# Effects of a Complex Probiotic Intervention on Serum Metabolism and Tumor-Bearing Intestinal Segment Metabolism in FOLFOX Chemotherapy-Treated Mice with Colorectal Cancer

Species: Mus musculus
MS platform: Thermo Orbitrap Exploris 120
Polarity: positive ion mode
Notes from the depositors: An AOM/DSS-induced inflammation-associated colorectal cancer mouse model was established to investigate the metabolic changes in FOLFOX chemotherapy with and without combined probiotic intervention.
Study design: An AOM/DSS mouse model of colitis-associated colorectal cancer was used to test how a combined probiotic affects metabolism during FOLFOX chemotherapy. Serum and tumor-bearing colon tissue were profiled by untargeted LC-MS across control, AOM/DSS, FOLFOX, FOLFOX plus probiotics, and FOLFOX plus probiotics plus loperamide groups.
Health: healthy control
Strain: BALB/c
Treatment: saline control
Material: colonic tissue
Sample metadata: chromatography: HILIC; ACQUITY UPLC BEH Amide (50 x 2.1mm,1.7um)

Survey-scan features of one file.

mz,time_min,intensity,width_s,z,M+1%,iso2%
88.076,3.25,2.7e5,6,-,-,-
140.118,3.25,2.4e5,7,-,-,-
282.839,3.25,2.0e5,5,-,-,-
223.144,3.25,1.9e5,5,-,-,-
72.081,3.26,1.3e6,8,-,-,-
258.145,3.26,1.2e6,3,-,-,-
89.107,3.26,1.1e6,8,-,-,-
128.070,3.26,8.5e5,4,-,-,-
213.123,3.26,5.1e5,6,-,-,-
134.081,3.26,5.1e5,3,-,-,-
314.171,3.26,4.5e5,3,-,-,-
215.139,3.26,4.4e5,6,-,-,-
116.082,3.26,4.1e5,7,-,-,-
292.175,3.26,3.1e5,3,-,-,-
106.086,3.26,2.7e5,7,-,-,-
99.091,3.26,2.5e5,13,-,-,-
136.062,3.26,2.4e5,7,-,-,-
310.176,3.26,2.3e5,6,-,-,-
198.123,3.26,2.2e5,8,-,-,-
103.050,3.27,2.1e6,3,-,-,-
92.016,3.27,1.8e6,3,-,-,-
288.203,3.27,1.4e6,3,-,-,-
182.092,3.27,1.3e6,2,-,-,-
78.956,3.27,7.2e5,6,-,-,-
276.166,3.27,6.2e5,3,-,-,-
258.110,3.27,4.5e5,2,-,-,-
190.118,3.27,4.4e5,3,-,-,-
86.096,3.27,4.0e5,6,-,-,-
357.224,3.27,3.6e5,4,-,-,-
255.145,3.27,3.3e5,8,-,-,-
178.107,3.27,3.2e5,3,-,-,-
156.077,3.27,3.0e5,5,-,-,-
239.964,3.27,2.7e5,3,-,-,-
203.150,3.27,2.5e5,6,-,-,-
360.751,3.27,2.4e5,4,-,-,-
167.081,3.27,2.3e5,3,-,-,-
163.050,3.27,2.0e5,6,-,-,-
153.991,3.28,2.7e6,3,-,-,-
144.927,3.28,1.5e6,3,-,-,-
91.058,3.28,9.9e5,2,-,-,-
188.128,3.28,5.9e5,3,-,-,-
340.882,3.29,3.1e6,3,-,-,-
361.978,3.29,2.9e6,2,-,-,-
279.975,3.29,2.7e6,3,-,-,-
202.969,3.29,1.0e6,7,-,-,-
247.057,3.29,8.1e5,3,-,-,-
242.962,3.29,5.4e5,7,-,-,-
626.037,3.30,2.6e6,3,-,-,-
485.991,3.30,2.6e6,3,-,-,-
284.972,3.30,2.5e6,6,-,-,-
291.021,3.30,1.8e6,3,-,-,-
564.909,3.30,1.4e6,7,-,-,-
399.927,3.30,8.9e5,6,-,-,-
710.889,3.30,7.0e5,6,-,-,-
308.933,3.30,6.6e5,6,-,-,-
135.003,3.30,6.4e5,5,-,-,-
390.937,3.30,4.2e5,5,-,-,-
472.997,3.32,3.4e6,4,-,-,-
608.991,3.32,3.3e6,2,-,-,-
685.934,3.32,3.2e6,3,-,-,-
632.952,3.32,3.2e6,2,-,-,-
649.995,3.32,3.1e6,3,-,-,-
661.973,3.32,3.1e6,2,-,-,-
786.954,3.32,3.0e6,3,-,-,-
458.945,3.32,3.0e6,5,1,10,-
832.900,3.32,2.9e6,3,-,-,-
779.918,3.32,2.8e6,2,-,-,-
767.937,3.32,2.8e6,2,-,-,-
890.942,3.32,2.7e6,3,-,-,-
738.916,3.32,2.5e6,2,-,-,-
750.897,3.32,2.4e6,3,-,-,-
668.894,3.32,2.4e6,4,-,-,-
518.966,3.32,2.4e6,5,1,13,-
728.914,3.32,2.3e6,4,-,-,-
254.982,3.32,2.2e6,4,-,-,-
646.911,3.32,2.2e6,5,1,17,-
603.931,3.32,2.1e6,3,-,-,-
586.891,3.32,2.1e6,6,-,-,-
660.964,3.32,2.0e6,3,-,-,-
810.916,3.32,2.0e6,4,-,-,-
697.916,3.32,2.0e6,3,-,-,-
539.470,3.32,2.0e6,2,-,-,-
656.913,3.32,2.0e6,3,-,-,-
731.999,3.32,1.9e6,3,-,-,-
521.927,3.32,1.8e6,3,2,35,-
624.930,3.32,1.8e6,5,-,-,-
602.922,3.32,1.8e6,5,-,-,-
950.963,3.32,1.6e6,2,-,-,-
146.019,3.32,1.5e6,6,-,-,-
527.490,3.32,1.5e6,3,-,-,-
580.472,3.32,1.4e6,3,-,-,-
615.913,3.32,1.4e6,3,-,-,-
708.040,3.32,1.4e6,3,-,-,-
788.934,3.32,1.3e6,4,-,-,-
972.945,3.32,1.3e6,3,-,-,-
727.437,3.32,1.3e6,2,2,108,-
715.457,3.32,1.2e6,2,-,-,-
492.907,3.32,1.2e6,4,-,-,-
814.004,3.32,1.2e6,3,-,-,-
468.946,3.32,1.2e6,3,-,-,-
366.975,3.32,1.1e6,5,-,-,-
868.958,3.32,1.1e6,3,-,-,-
228.021,3.32,1.1e6,4,-,-,-
870.939,3.32,1.1e6,3,-,-,-
742.968,3.32,1.1e6,3,-,-,-
510.449,3.32,1.1e6,3,-,-,-
533.909,3.32,1.0e6,4,-,-,-
551.451,3.32,1.0e6,3,-,-,-
448.978,3.32,9.9e5,3,-,-,-
418.989,3.32,9.8e5,3,-,-,-
498.468,3.32,9.8e5,3,-,-,-
952.941,3.32,9.6e5,3,-,-,-
686.925,3.32,8.8e5,3,-,-,-
621.473,3.32,8.8e5,2,-,-,-
792.890,3.32,8.7e5,3,-,-,-
709.894,3.32,8.7e5,3,-,-,-
698.906,3.32,8.6e5,2,-,-,-
686.436,3.32,8.6e5,3,-,-,-
270.978,3.32,8.4e5,6,-,-,-
872.919,3.32,7.6e5,5,-,-,-
812.897,3.32,7.2e5,5,-,-,-
874.896,3.32,7.1e5,5,-,-,-
684.926,3.32,6.9e5,5,-,-,-
698.417,3.32,6.8e5,3,-,-,-
299.009,3.32,6.3e5,3,-,-,-
974.923,3.32,6.1e5,3,-,-,-
639.874,3.32,6.1e5,4,-,-,-
604.924,3.32,5.7e5,5,-,-,-
271.973,3.32,5.5e5,4,-,-,-
172.979,3.32,5.2e5,5,-,-,-
740.896,3.32,5.2e5,3,-,-,-
752.877,3.32,5.2e5,5,-,-,-
90.976,3.32,5.0e5,6,-,-,-
894.900,3.32,4.9e5,5,-,-,-
976.903,3.32,4.7e5,3,-,-,-
834.879,3.32,4.7e5,3,-,-,-
790.917,3.32,4.7e5,5,-,-,-
555.000,3.32,4.3e5,3,-,-,-
814.876,3.32,3.5e5,6,-,-,-
692.021,3.33,3.4e6,2,-,-,-
390.994,3.33,2.7e6,5,-,-,-
774.024,3.33,1.8e6,2,-,-,-
144.985,3.33,1.5e6,6,-,-,-
287.070,3.33,1.3e6,3,-,-,-
693.998,3.33,9.3e5,3,-,-,-
516.451,3.33,8.9e5,3,-,-,-
336.986,3.33,8.4e5,4,-,-,-
369.072,3.33,7.2e5,3,-,-,-
500.991,3.33,5.8e5,3,-,-,-
321.997,3.34,2.9e6,3,-,-,-
404.002,3.34,2.7e6,3,-,-,-
551.975,3.34,2.3e6,3,-,-,-
177.037,3.34,1.9e6,3,-,-,-
155.056,3.34,1.7e6,3,-,-,-
633.979,3.34,1.5e6,3,-,-,-
706.932,3.34,1.4e6,5,1,24,-
529.993,3.34,1.3e6,3,-,-,-
469.972,3.34,1.3e6,2,-,-,-
611.996,3.34,1.1e6,3,-,-,-
192.014,3.34,8.7e5,3,-,-,-
447.990,3.34,7.5e5,2,-,-,-
410.038,3.34,6.4e5,3,-,-,-
492.042,3.34,4.5e5,2,-,-,-
400.928,3.34,2.9e5,8,-,-,-
164.029,3.35,2.6e6,3,-,-,-
282.005,3.35,2.4e6,3,-,-,-
376.942,3.35,2.2e6,7,-,-,-
542.927,3.35,1.5e6,6,-,-,-
328.035,3.35,1.5e6,3,-,-,-
387.969,3.35,1.4e6,3,-,-,-
730.893,3.35,1.2e6,5,-,-,-
133.074,3.35,9.5e5,3,-,-,-
246.032,3.35,7.6e5,2,-,-,-
438.916,3.36,3.4e6,8,-,-,-
210.956,3.36,3.0e6,8,-,-,-
520.919,3.36,2.4e6,7,-,-,-
648.891,3.36,1.1e6,7,-,-,-
520.945,3.36,9.4e5,6,-,-,-
294.938,3.36,6.6e5,7,-,-,-
708.914,3.36,4.9e5,7,-,-,-
277.006,3.36,3.6e5,3,-,-,-
267.107,3.36,3.4e5,5,-,-,-
295.934,3.36,2.5e5,11,-,-,-
504.888,3.37,2.4e6,8,-,-,-
460.924,3.37,1.2e6,8,-,-,-
482.906,3.37,8.9e5,7,-,-,-
626.910,3.37,8.6e5,7,-,-,-
116.082,3.37,7.6e5,3,-,-,-
544.907,3.37,7.6e5,8,-,-,-
650.871,3.37,7.6e5,5,-,-,-
566.888,3.37,7.4e5,8,-,-,-
296.918,3.37,7.4e5,8,-,-,-
610.854,3.37,7.3e5,7,-,-,-
732.873,3.37,6.1e5,7,-,-,-
670.873,3.37,5.9e5,7,-,-,-
378.921,3.37,4.8e5,7,-,-,-
816.855,3.37,4.7e5,3,-,-,-
672.852,3.37,3.9e5,5,-,-,-
612.832,3.37,3.4e5,6,-,-,-
932.703,3.37,3.3e5,4,-,-,-
345.947,3.37,3.0e5,4,-,-,-
634.816,3.37,2.6e5,4,-,-,-
266.098,3.38,2.1e6,3,-,-,-
508.846,3.38,1.4e6,5,-,-,-
462.903,3.38,1.3e6,5,-,-,-
546.886,3.38,1.3e6,5,-,-,-
484.886,3.38,1.2e6,5,-,-,-
125.021,3.38,1.0e6,3,-,-,-
628.888,3.38,1.0e6,5,-,-,-
506.867,3.38,9.2e5,5,-,-,-
544.881,3.38,8.9e5,5,-,-,-
590.850,3.38,8.3e5,5,-,-,-
348.100,3.38,7.7e5,3,-,-,-
522.924,3.38,6.4e5,8,-,-,-
380.899,3.38,6.3e5,6,-,-,-
329.007,3.38,6.2e5,12,-,-,-
588.871,3.38,6.1e5,8,-,-,-
734.850,3.38,5.6e5,8,-,-,-
430.103,3.38,5.5e5,3,-,-,-
208.938,3.38,4.7e5,7,-,-,-
758.814,3.38,4.7e5,5,-,-,-
247.004,3.38,4.2e5,11,-,-,-
626.883,3.38,4.0e5,5,-,-,-
864.783,3.38,3.9e5,3,-,-,-
844.774,3.38,3.6e5,4,-,-,-
692.866,3.38,3.5e5,4,-,-,-
636.792,3.38,3.4e5,5,-,-,-
696.814,3.38,3.2e5,4,-,-,-
878.857,3.38,3.0e5,4,-,-,-
754.856,3.38,2.8e5,4,-,-,-
377.022,3.38,2.6e5,7,-,-,-
954.684,3.38,2.6e5,4,-,-,-
426.988,3.38,2.3e5,7,-,-,-
533.951,3.38,2.3e5,4,-,-,-
103.039,3.39,3.2e6,3,-,-,-
400.903,3.39,2.9e6,6,-,-,-
446.846,3.39,2.7e6,6,-,-,-
424.864,3.39,2.6e6,5,-,-,-
402.882,3.39,2.4e6,5,-,-,-
486.865,3.39,2.2e6,5,1,8,-
318.900,3.39,2.1e6,7,-,-,-
462.878,3.39,1.5e6,5,-,-,-
676.811,3.39,1.4e6,5,-,-,-
592.829,3.39,1.2e6,5,-,-,-
652.849,3.39,1.2e6,5,-,-,-
528.849,3.39,9.8e5,6,-,-,-
630.868,3.39,9.2e5,6,-,-,-
530.828,3.39,9.2e5,5,-,-,-
486.840,3.39,8.7e5,5,-,-,-
738.810,3.39,8.6e5,5,-,-,-
552.810,3.39,7.8e5,5,-,-,-
568.868,3.39,7.4e5,5,-,-,-
614.811,3.39,7.4e5,5,-,-,-
252.928,3.39,6.0e5,6,-,-,-
990.758,3.39,6.0e5,4,-,-,-
674.833,3.39,5.5e5,5,-,-,-
882.815,3.39,5.3e5,5,-,-,-
1074.739,3.39,5.1e5,4,-,-,-
782.775,3.39,4.9e5,5,-,-,-
736.833,3.39,4.9e5,5,-,-,-
1136.739,3.39,4.7e5,4,-,-,-
966.796,3.39,4.3e5,4,-,-,-
344.984,3.39,4.2e5,5,-,-,-
794.874,3.39,3.9e5,4,-,-,-
712.871,3.39,3.8e5,4,-,-,-
791.791,3.39,3.8e5,3,-,-,-
568.842,3.39,3.4e5,5,-,-,-
1012.736,3.39,3.3e5,4,-,-,-
608.886,3.39,3.1e5,5,-,-,-
658.775,3.39,2.9e5,4,-,-,-
804.757,3.39,2.9e5,5,-,-,-
833.786,3.39,2.8e5,3,-,-,-
826.740,3.39,2.7e5,3,-,-,-
1050.780,3.39,2.6e5,3,-,-,-
764.739,3.39,2.6e5,4,-,-,-
964.815,3.39,2.4e5,4,-,-,-
212.936,3.39,2.1e5,7,-,-,-
570.847,3.40,2.1e6,5,1,14,-
654.829,3.40,1.7e6,5,1,21,-
526.883,3.40,1.6e6,5,1,8,-
884.793,3.40,9.6e5,4,1,20,-
822.793,3.40,8.4e5,5,-,-,-
524.903,3.40,8.1e5,6,-,-,-
906.775,3.40,8.0e5,4,1,20,-
698.795,3.40,7.3e5,5,-,-,-
1052.758,3.40,6.1e5,3,-,-,-
694.847,3.40,5.8e5,5,-,-,-
358.893,3.40,5.0e5,4,-,-,-
917.766,3.40,4.2e5,3,-,-,-
780.800,3.40,4.2e5,4,-,-,-
714.850,3.40,4.1e5,4,-,-,-
796.854,3.40,3.8e5,4,-,-,-
928.755,3.40,3.6e5,4,-,-,-
309.986,3.40,3.3e5,7,-,-,-
411.010,3.40,3.2e5,7,-,-,-
880.835,3.40,3.1e5,5,-,-,-
335.927,3.40,3.0e5,10,-,-,-
1158.723,3.40,3.0e5,3,-,-,-
904.795,3.40,3.0e5,4,-,-,-
948.763,3.40,2.8e5,4,-,-,-
979.765,3.40,2.3e5,3,-,-,-
632.847,3.42,1.6e6,5,1,19,-
716.830,3.42,1.5e6,4,1,15,-
548.865,3.42,1.4e6,5,-,-,-
203.139,3.42,1.1e6,3,-,-,-
464.882,3.42,1.1e6,6,-,-,-
800.811,3.42,8.6e5,5,-,-,-
760.793,3.42,6.7e5,5,-,-,-
968.776,3.42,6.5e5,4,-,-,-
798.832,3.42,5.0e5,5,-,-,-
778.826,3.42,3.8e5,5,-,-,-
937.774,3.42,3.7e5,5,-,-,-
926.781,3.42,3.5e5,4,-,-,-
425.859,3.42,3.4e5,9,-,-,-
1030.777,3.42,2.3e5,3,-,-,-
1021.758,3.42,2.0e5,3,-,-,-
842.801,3.42,1.9e5,3,-,-,-
319.895,3.43,7.5e5,10,-,-,-
290.884,3.43,5.2e5,10,-,-,-
359.888,3.43,4.5e5,9,-,-,-
276.914,3.43,3.2e5,5,-,-,-
217.104,3.43,2.6e5,6,-,-,-
204.123,3.44,8.1e5,7,-,-,-
210.133,3.44,6.9e5,10,-,-,-
250.892,3.44,5.9e5,11,-,-,-
401.898,3.44,2.8e5,5,-,-,-
159.113,3.44,2.4e5,13,-,-,-
195.113,3.44,2.2e5,3,-,-,-
274.935,3.44,1.9e5,5,-,-,-
144.102,3.45,2.1e6,3,1,7,-
331.932,3.45,1.9e6,4,-,-,-
187.108,3.45,1.7e6,3,-,-,-
347.963,3.45,8.3e5,3,-,-,-
437.896,3.45,7.0e5,3,-,-,-
160.133,3.45,6.5e5,3,-,-,-
413.935,3.45,5.7e5,3,-,-,-
241.999,3.45,3.6e5,3,-,-,-
453.927,3.45,3.5e5,3,-,-,-
477.889,3.45,3.3e5,3,-,-,-
415.914,3.45,3.2e5,3,-,-,-
389.974,3.45,3.1e5,3,-,-,-
499.896,3.45,3.0e5,3,-,-,-
495.938,3.45,2.7e5,3,-,-,-
227.139,3.45,2.7e5,3,-,-,-
645.879,3.45,2.7e5,3,-,-,-
667.861,3.45,2.5e5,3,-,-,-
543.860,3.45,2.5e5,3,-,-,-
539.915,3.45,2.5e5,3,-,-,-
284.009,3.45,2.3e5,3,-,-,-
583.879,3.45,2.2e5,3,-,-,-
186.149,3.45,2.0e5,6,-,-,-
477.914,3.45,1.9e5,3,-,-,-
288.203,3.45,1.8e5,5,-,-,-
813.842,3.45,1.8e5,3,-,-,-
174.148,3.45,1.8e5,3,-,-,-
265.960,3.46,1.1e6,3,-,-,-
371.924,3.46,9.3e5,4,-,-,-
307.970,3.46,8.8e5,4,-,-,-
129.066,3.46,8.7e5,8,-,-,-
202.006,3.46,4.7e5,3,-,-,-
244.094,3.46,4.2e5,3,-,-,-
182.092,3.46,3.5e5,6,-,-,-
159.996,3.46,2.5e5,3,-,-,-
561.897,3.46,2.4e5,3,-,-,-
225.967,3.46,1.8e5,3,-,-,-
102.091,3.47,3.0e6,12,-,-,-
118.061,3.47,1.5e6,10,-,-,-
130.097,3.47,7.5e5,11,-,-,-
176.103,3.47,5.6e5,8,-,-,-
116.082,3.47,5.3e5,7,-,-,-
133.074,3.47,5.2e5,8,-,-,-
76.039,3.47,4.6e5,6,-,-,-
262.982,3.47,3.2e5,11,-,-,-
125.082,3.47,3.2e5,7,-,-,-
239.139,3.47,2.1e5,3,-,-,-
190.144,3.48,1.8e6,3,1,9,-
99.055,3.48,1.1e6,4,-,-,-
85.132,3.48,6.7e5,12,-,-,-
281.149,3.48,5.6e5,3,-,-,-
160.097,3.48,5.4e5,15,-,-,-
119.118,3.48,4.7e5,11,-,-,-
126.102,3.48,4.6e5,12,-,-,-
131.081,3.48,4.4e5,5,1,16,-
104.066,3.48,3.6e5,3,-,-,-
78.956,3.48,2.3e5,15,-,-,-
464.262,3.48,2.2e5,3,-,-,-
103.069,3.48,2.0e5,3,-,-,-
246.119,3.48,1.9e5,3,-,-,-
111.091,3.48,1.9e5,13,-,-,-
188.176,3.49,3.0e6,18,-,-,-
244.129,3.49,1.2e6,3,-,-,-
166.053,3.49,8.4e5,5,-,-,-
142.134,3.49,7.3e5,10,-,-,-
148.097,3.49,7.2e5,11,-,-,-
230.084,3.49,5.1e5,3,-,-,-
190.993,3.49,4.9e5,3,-,-,-
212.974,3.49,4.8e5,3,-,-,-
194.118,3.49,3.4e5,3,-,-,-
217.991,3.49,2.9e5,3,-,-,-
70.065,3.49,2.5e5,17,-,-,-
